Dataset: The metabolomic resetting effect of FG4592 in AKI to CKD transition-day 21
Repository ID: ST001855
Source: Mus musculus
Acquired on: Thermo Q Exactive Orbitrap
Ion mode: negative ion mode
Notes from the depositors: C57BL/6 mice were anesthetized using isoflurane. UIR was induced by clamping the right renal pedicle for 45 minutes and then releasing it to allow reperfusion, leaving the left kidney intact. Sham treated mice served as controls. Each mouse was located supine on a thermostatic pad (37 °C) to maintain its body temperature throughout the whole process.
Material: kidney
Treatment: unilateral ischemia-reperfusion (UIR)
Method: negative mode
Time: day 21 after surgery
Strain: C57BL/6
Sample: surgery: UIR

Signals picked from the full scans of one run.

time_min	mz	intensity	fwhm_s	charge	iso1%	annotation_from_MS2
1.54	151.060	1.8e6	6	-	-
1.54	307.085	1.7e6	4	-	-
1.54	212.920	1.6e6	7	-	-
1.54	448.832	1.5e6	6	-	-
1.54	277.074	1.3e6	4	-	-
1.54	380.844	1.0e6	6	-	-
1.54	350.894	9.8e5	6	-	-
1.54	282.907	9.5e5	6	-	-
1.56	139.983	9.6e6	4	-	-
1.56	241.092	3.2e6	7	1	8
1.56	307.152	8.9e5	13	1	14
1.59	167.020	1.2e7	4	-	-
1.59	198.049	5.6e6	4	-	-
1.59	222.049	3.2e6	4	-	-
1.59	266.089	2.2e6	7	1	10	C9H16NO8-
1.59	257.066	1.9e6	6	1	9
1.59	220.082	9.9e5	10	1	7	C8H14NO6-
1.61	154.061	4.7e7	6	1	7
1.61	173.103	1.5e7	9	1	7	C6H13N4O2-
1.61	130.061	7.0e6	4	-	-
1.61	157.036	4.6e6	4	-	-
1.61	88.039	4.6e6	6	-	-
1.61	160.060	2.9e6	4	-	-
1.61	131.081	2.8e6	13	1	5
1.61	166.017	1.8e6	4	-	-
1.61	189.057	1.7e6	4	-	-
1.64	114.055	5.0e6	6	-	-
1.64	145.049	2.3e6	4	-	-	C6H9O4-
1.64	375.153	1.7e6	6	-	-
1.66	130.050	9.6e6	4	-	-
1.66	369.098	5.2e6	5	-	-
1.66	351.141	2.6e6	4	-	-
1.66	335.158	9.7e5	8	1	13	C12H23N4O7-
1.66	353.157	9.4e5	6	-	-
1.69	148.006	1.8e7	6	1	5
1.69	371.113	2.0e6	6	-	-
1.74	194.103	1.1e7	9	1	8
1.74	145.049	4.7e6	6	1	7
1.74	173.092	2.0e6	6	-	-
1.74	168.077	1.9e6	5	-	-	C7H10N3O2-
1.74	222.098	1.3e6	11	1	8	C8H16NO6-
1.76	125.017	5.3e6	5	-	-
1.76	228.081	2.5e6	5	-	-
1.76	178.017	1.1e6	6	1	6
1.79	116.070	1.5e7	6	-	-
1.79	193.035	1.4e6	6	-	-
1.81	239.115	3.4e6	5	1	11
1.81	247.130	2.1e6	6	1	13
1.81	187.108	1.9e6	6	-	-
1.81	160.060	1.8e6	5	-	-
1.81	261.008	1.1e6	6	1	8
1.81	249.091	1.1e6	6	-	-
1.81	346.056	1.1e6	6	1	9	C10H13N5O7P-
1.81	173.008	9.7e5	6	-	-
1.81	276.109	9.4e5	5	-	-
1.81	142.997	9.2e5	6	-	-
1.84	132.011	7.6e6	5	-	-
1.89	165.039	2.0e6	31	-	-	C5H9O6-
2.00	127.039	3.7e6	6	1	7	C6H7O3-
2.00	201.135	3.3e6	7	1	8	C8H17N4O2-
2.00	242.997	1.0e6	4	-	-	C9H7O6S-
2.06	220.028	1.6e6	7	-	-
2.08	135.030	2.1e8	6	1	6
2.08	151.025	1.7e8	6	1	6
2.08	218.103	6.1e7	6	-	-
2.08	111.019	5.4e7	6	1	5
2.08	180.066	3.8e7	6	1	9
2.08	148.043	3.1e7	6	1	7	C5H10NO2S-
2.08	243.062	1.8e7	6	1	9
2.08	306.120	1.4e7	6	1	14
2.08	278.125	8.3e6	6	-	-	C11H20NO7-
2.08	144.065	6.2e6	6	1	7
2.08	188.092	5.6e6	6	1	8	C8H14NO4-
2.08	342.120	3.5e6	4	1	20
2.08	215.103	2.5e6	6	-	-
2.08	190.017	1.9e6	6	-	-
2.08	462.174	1.7e6	4	-	-
2.08	220.064	1.6e6	6	-	-
2.08	249.008	1.4e6	4	-	-
2.08	217.108	1.3e6	6	-	-
2.08	142.050	1.1e6	6	-	-	C6H8NO3-
2.08	192.033	1.0e6	8	-	-
2.08	117.054	9.7e5	6	-	-
2.08	191.019	9.6e5	6	-	-
2.11	289.068	4.1e6	6	-	-
2.11	259.130	1.5e6	10	-	-
2.11	116.927	1.2e6	6	-	-
2.13	279.039	5.9e6	6	1	10
2.13	306.058	1.4e6	6	1	11
2.13	369.099	8.7e5	5	-	-
2.16	130.086	3.6e7	7	1	7
2.16	103.039	2.2e6	36	-	-	C4H7O3-
2.18	176.038	1.2e6	5	-	-
2.30	116.927	1.1e6	3	-	-
2.32	134.893	1.0e6	4	-	-
2.36	128.034	2.5e6	24	-	-
2.36	103.039	1.9e6	3	-	-
2.42	116.927	1.0e6	1	-	-
2.43	158.977	1.3e6	16	-	-
2.44	194.905	3.1e6	57	-	-
2.44	103.039	2.0e6	10	-	-	C4H7O3-
2.44	116.070	1.1e6	2	-	-
2.44	116.927	1.1e6	3	-	-
2.44	134.894	9.2e5	3	-	-
2.47	158.977	1.3e6	4	-	-
2.47	116.070	1.0e6	6	-	-
2.49	116.927	1.0e6	5	-	-
2.51	158.977	1.3e6	2	-	-
2.55	158.977	1.3e6	2	-	-
2.58	158.977	1.4e6	2	-	-
2.58	116.927	1.1e6	3	-	-
2.58	116.070	9.1e5	7	-	-	C5H10NO2-
2.60	103.039	1.9e6	9	-	-	C4H7O3-
2.61	134.893	9.3e5	3	-	-
2.67	116.927	1.0e6	7	-	-
2.69	158.977	1.4e6	6	-	-
2.69	134.893	8.7e5	5	-	-
2.71	158.977	1.4e6	2	-	-
2.73	116.927	1.2e6	10	-	-
2.73	116.070	8.8e5	8	-	-
2.74	134.893	9.1e5	4	-	-
2.76	111.019	4.6e6	6	1	4
2.82	103.039	1.9e6	3	-	-
2.86	103.039	2.0e6	2	-	-	C4H7O3-
2.88	134.893	9.4e5	13	-	-
2.93	158.977	1.5e6	10	-	-
3.04	245.012	9.1e5	7	-	-
3.06	151.025	1.5e7	4	1	5
3.06	180.066	1.4e7	5	-	-
3.06	292.141	1.5e6	11	1	13
3.06	158.977	1.4e6	5	-	-
3.06	165.039	1.2e6	8	-	-
3.06	310.097	1.2e6	5	1	11	C11H20NO7S-
3.06	116.927	1.0e6	12	-	-
3.10	144.065	9.7e5	7	1	8
3.11	158.977	1.2e6	8	-	-
3.14	151.025	4.2e7	5	1	6
3.16	130.086	1.3e7	5	1	6
3.16	218.103	8.3e6	5	1	9
3.16	128.034	2.5e6	16	1	7	C5H6NO3-
3.17	103.039	2.1e6	22	-	-	C4H7O3-
3.18	135.030	4.7e7	4	1	6
3.27	158.977	1.3e6	11	-	-
3.43	128.034	2.2e6	12	-	-
3.43	158.977	1.2e6	2	-	-
3.50	158.977	1.1e6	2	-	-
3.56	128.034	2.3e6	108	-	-	C5H6NO3-
3.56	267.074	2.6e6	17	-	-
3.61	116.927	1.2e6	23	-	-
3.63	116.927	1.2e6	10	-	-
3.63	134.893	8.7e5	8	-	-
3.63	279.039	5.5e6	4	1	10
3.63	243.062	5.4e6	4	1	10
3.64	306.058	1.5e6	5	1	11
3.64	289.068	1.4e6	4	1	11
3.67	158.977	1.2e6	8	-	-
3.69	103.039	2.0e6	25	1	5	C4H7O3-
3.77	103.039	1.7e6	2	-	-
3.80	194.905	3.4e6	76	-	-
3.85	158.977	1.1e6	14	-	-
3.90	130.086	2.1e6	53	-	-
3.90	116.927	9.5e5	26	-	-
3.96	103.039	1.9e6	8	-	-
3.99	158.977	1.1e6	3	-	-
4.04	158.977	1.1e6	3	-	-
4.09	158.977	1.0e6	6	-	-
4.15	103.039	1.8e6	4	-	-
4.19	158.977	1.0e6	5	-	-
4.20	103.039	1.9e6	3	-	-
4.22	116.927	9.3e5	32	-	-
4.23	103.039	2.0e6	2	-	-
4.28	158.977	1.0e6	5	-	-
4.33	103.039	2.1e6	3	-	-
4.33	158.977	9.9e5	7	-	-
4.40	103.039	1.9e6	5	-	-	C4H7O3-
4.46	158.977	9.6e5	2	-	-
4.46	103.039	2.0e6	6	-	-	C4H7O3-
4.52	158.977	9.0e5	3	-	-
4.61	158.977	9.2e5	9	-	-
4.61	103.039	2.0e6	5	-	-
4.72	130.086	1.3e6	2	-	-
4.76	103.039	2.1e6	5	-	-
4.76	158.977	9.2e5	3	-	-
4.83	103.039	2.0e6	3	-	-	C4H7O3-
5.00	103.039	2.0e6	2	-	-
5.03	174.955	8.9e5	326	1	4
5.06	103.039	2.2e6	9	-	-
5.07	158.081	1.2e6	14	-	-
5.10	267.074	6.4e6	4	1	11
5.19	282.085	1.1e6	3	1	11
5.21	162.893	2.5e6	6	-	-
5.23	130.086	1.5e6	17	-	-	C6H12NO2-
5.24	158.081	1.3e6	6	1	8
5.30	164.890	1.0e6	6	1	3
5.32	116.906	3.9e6	14	-	-
5.32	118.903	3.9e6	14	-	-
5.32	160.896	3.0e6	14	1	2
5.32	283.069	2.3e6	5	1	10
5.32	120.900	1.3e6	14	1	2
5.40	130.086	1.5e6	8	-	-
5.41	103.039	2.3e6	20	-	-	C4H7O3-
5.44	165.039	1.1e6	5	1	6
5.47	164.071	4.5e7	8	1	10
5.47	220.064	3.9e6	4	1	9
5.47	147.044	1.2e6	7	1	12
5.49	283.069	7.4e6	4	1	11
5.49	158.081	2.0e6	5	-	-
5.50	130.086	1.5e6	14	-	-
5.55	103.039	2.1e6	3	-	-	C4H7O3-
5.71	129.054	9.2e5	5	1	8
5.72	326.125	5.1e6	7	1	17
5.73	236.093	1.0e6	7	1	12	C12H14NO4-
5.73	277.060	9.3e5	7	1	10
5.75	287.089	9.7e5	7	1	12	C11H15N2O7-
5.75	241.083	9.0e5	7	1	10
5.78	178.050	4.4e7	7	1	10
5.78	134.060	2.1e6	7	1	9
5.78	277.976	9.0e5	6	1	7
5.81	182.045	3.8e6	4	-	-
5.82	312.095	2.9e6	5	1	12
5.82	308.078	1.2e6	6	1	15	C14H14NO7-
5.82	134.046	9.6e5	8	1	7
5.82	103.039	2.3e6	21	-	-	C4H7O3-
5.84	182.045	7.7e6	3	1	9
5.84	138.055	9.0e5	3	1	8
5.91	322.950	8.8e6	6	1	9
5.91	326.944	2.7e6	6	1	9
5.91	648.905	1.8e6	4	1	20
5.91	646.908	9.6e5	4	1	19	C16H21Cl6O14-
5.97	130.086	1.6e6	21	-	-
5.99	188.034	1.3e6	4	1	11	C10H6NO3-
6.00	103.039	2.1e6	3	-	-	C4H7O3-
6.06	130.086	1.5e6	3	-	-
6.07	784.152	1.6e6	4	1	34
6.11	424.122	3.5e6	4	1	17
6.15	188.985	1.6e7	7	1	7
6.28	103.039	2.4e6	63	-	-	C4H7O3-
6.28	165.039	1.2e6	6	1	5
6.29	203.082	3.1e7	5	1	12
6.29	202.108	9.1e6	5	1	10
6.29	407.173	9.1e5	3	-	-	C22H23N4O4-
6.31	323.089	1.0e6	4	1	14
6.33	192.066	2.0e7	4	1	11
6.33	365.136	1.2e6	5	1	19	C17H21N2O7-
6.40	283.083	6.0e6	4	1	14
6.45	198.032	2.9e7	4	1	9	C9H9ClNO2-
6.45	194.905	1.0e6	9	-	-
6.49	172.990	1.6e7	3	-	-	C6H6O4S [M-H]-
6.49	135.030	2.0e6	38	-	-
6.56	172.990	2.4e7	5	1	7
6.60	404.193	1.1e6	3	1	20	C18H30NO9-
6.64	359.125	9.8e5	7	1	18
6.70	172.097	1.6e6	4	1	9
6.78	236.092	4.9e6	5	1	14	C12H14NO4-
6.81	404.193	1.3e6	4	1	21
6.83	232.918	9.1e6	7	1	5
6.83	172.097	8.5e6	5	1	9
6.83	236.912	2.8e6	6	1	5
6.83	135.030	1.9e6	69	-	-
6.85	231.077	2.2e6	5	1	13
7.04	212.002	1.3e7	5	1	9
7.08	130.086	1.9e6	98	-	-	C6H12NO2-
7.22	206.082	3.7e6	4	1	12
7.22	103.039	2.2e6	7	-	-
7.23	128.034	2.5e6	148	-	-	C5H6NO3-
7.24	240.043	1.5e6	4	1	12	C11H11ClNO3-
7.27	103.039	2.1e6	2	-	-
7.30	153.018	9.7e5	5	1	7
7.33	103.039	2.1e6	7	-	-
7.36	342.088	3.5e6	3	1	13
7.36	134.046	1.1e6	5	1	5
7.36	332.059	1.1e6	3	1	10
7.43	134.893	8.7e5	18	-	-
7.45	87.018	1.5e6	3	-	-
7.47	242.908	1.1e7	5	1	3
7.47	240.911	8.4e6	5	1	3
7.47	250.940	3.9e6	4	1	4
7.47	267.930	1.6e6	5	1	4
7.47	199.996	1.6e6	5	2	14
7.47	116.927	1.4e6	9	-	-
7.47	246.902	1.1e6	5	-	-
7.47	254.934	1.1e6	5	-	-
7.48	204.066	1.2e7	6	1	11	C11H10NO3-
7.48	410.009	1.6e6	4	1	14
7.56	421.137	1.8e6	3	1	19	C18H21N4O8-
7.56	411.108	1.0e6	3	1	18
7.64	216.124	1.4e6	4	1	10	C10H18NO4-
7.65	203.001	2.7e6	5	1	7
7.68	134.893	9.4e5	7	-	-
7.72	103.039	2.2e6	19	-	-	C4H7O3-
7.74	134.893	9.2e5	3	-	-
7.74	103.039	2.4e6	17	1	5	C4H7O3-
7.84	130.086	1.9e6	14	-	-
7.84	134.893	9.8e5	5	-	-
7.86	354.976	1.8e6	4	1	10
7.86	346.945	1.6e6	3	1	9
7.86	344.947	1.2e6	3	1	9
7.88	187.006	9.6e6	6	1	8
7.88	268.156	1.6e6	4	1	16
8.02	226.874	1.2e6	5	1	2
8.09	103.039	2.3e6	7	-	-
8.14	198.113	2.1e6	8	1	11
8.16	149.993	2.6e6	16	-	-
8.16	128.034	2.5e6	44	-	-	C5H6NO3-
8.16	135.030	1.9e6	15	-	-	C5H3N4O-
8.18	103.039	2.2e6	5	-	-
8.21	134.893	1.2e6	16	-	-
8.23	103.039	2.1e6	6	-	-	C4H7O3-
8.23	130.086	1.9e6	34	-	-	C6H12NO2-
8.33	134.893	1.2e6	9	-	-
8.39	121.028	1.3e6	4	1	8
8.44	135.030	2.0e6	71	-	-	C5H3N4O-
8.47	149.993	3.0e6	20	-	-
8.47	134.893	1.4e6	7	-	-
8.53	333.008	1.2e6	3	1	16
8.55	149.993	3.1e6	2	-	-
8.55	134.893	1.4e6	3	-	-
8.56	149.993	3.0e6	11	-	-
8.60	134.893	1.3e6	3	-	-
8.69	134.893	1.4e6	4	-	-
8.70	116.927	9.5e5	45	-	-
8.71	130.086	1.9e6	12	-	-	C6H12NO2-
8.75	134.893	1.5e6	7	-	-
8.77	369.229	2.5e6	20	1	22
8.83	341.074	1.7e6	4	1	13
8.83	305.097	1.5e6	4	1	14
8.83	134.893	1.4e6	6	-	-
8.83	351.103	1.3e6	4	1	15
8.83	368.093	1.1e6	4	1	14
8.83	116.927	9.9e5	9	-	-
8.94	200.128	8.8e5	4	1	9
9.08	130.086	1.9e6	25	-	-	C6H12NO2-
9.13	321.044	5.0e6	5	1	16
9.15	103.039	2.4e6	178	-	-	C4H7O3-
9.31	134.893	1.4e6	11	-	-
9.35	130.086	2.0e6	14	-	-
9.35	134.893	1.7e6	3	-	-
9.38	514.285	1.3e6	3	1	29
9.44	134.893	1.9e6	4	-	-
9.45	135.030	1.7e6	10	-	-
9.50	130.086	1.9e6	11	-	-	C6H12NO2-
9.55	134.893	2.1e6	2	-	-
9.55	377.070	1.3e6	9	1	19	C18H17O7S-
9.55	149.993	3.1e6	12	-	-
9.56	514.285	7.8e6	4	1	29
9.58	353.034	1.7e6	5	1	16
9.60	141.922	9.7e5	17	-	-
9.61	130.086	2.0e6	9	-	-	C6H12NO2-
9.64	134.893	2.3e6	4	-	-
9.65	135.030	1.7e6	190	-	-	C5H3N4O-
9.68	134.893	2.0e6	3	-	-
9.68	149.993	3.0e6	3	-	-
9.72	134.893	1.9e6	2	-	-
9.74	149.993	2.9e6	5	-	-
9.75	512.269	1.5e6	4	1	29
9.76	134.893	2.1e6	3	-	-
9.83	149.993	3.1e6	10	-	-
9.83	134.893	2.0e6	10	-	-
9.83	141.922	1.1e6	14	1	1
9.85	144.044	1.7e6	3	-	-
9.90	141.922	9.9e5	4	-	-
9.94	512.269	3.6e6	4	1	29
10.00	141.922	1.1e6	8	-	-
10.09	353.234	1.9e6	8	1	21
10.15	141.922	1.1e6	4	-	-
10.16	134.893	1.3e6	5	-	-
10.19	351.218	1.0e6	10	1	22
10.24	138.018	1.3e6	4	1	7
10.25	141.922	1.3e6	8	-	-
10.29	287.045	1.5e6	17	-	-
10.29	333.050	1.4e6	17	1	15
10.29	323.021	1.3e6	29	-	-
10.29	350.040	1.1e6	32	1	16
10.35	149.993	3.6e6	28	-	-
10.35	134.893	3.0e6	11	-	-
10.35	141.922	1.2e6	3	-	-
10.38	141.922	1.3e6	4	-	-
10.38	136.890	1.0e6	16	-	-
10.39	514.285	2.2e7	3	1	29
10.39	253.051	3.8e6	3	1	16
10.39	134.893	3.1e6	5	-	-
10.41	130.086	2.1e6	62	-	-	C6H12NO2-
10.43	116.070	8.7e5	4	-	-
10.45	141.922	1.4e6	5	-	-
10.56	136.890	1.1e6	4	-	-
10.58	141.922	1.4e6	12	-	-
10.62	209.085	4.1e7	6	1	9
10.62	136.890	1.3e6	11	-	-
10.64	134.893	3.8e6	18	-	-
10.77	233.085	1.8e6	4	1	10
10.77	141.922	1.4e6	9	-	-
10.86	136.890	1.2e6	5	-	-
10.94	136.890	1.2e6	5	-	-
10.96	136.890	1.4e6	8	-	-
10.97	134.893	4.3e6	17	-	-
10.97	141.922	1.5e6	9	-	-
10.98	116.070	9.6e5	5	-	-
11.03	141.922	1.5e6	5	-	-
11.03	116.070	9.0e5	5	-	-
11.06	109.003	1.1e6	122	-	-
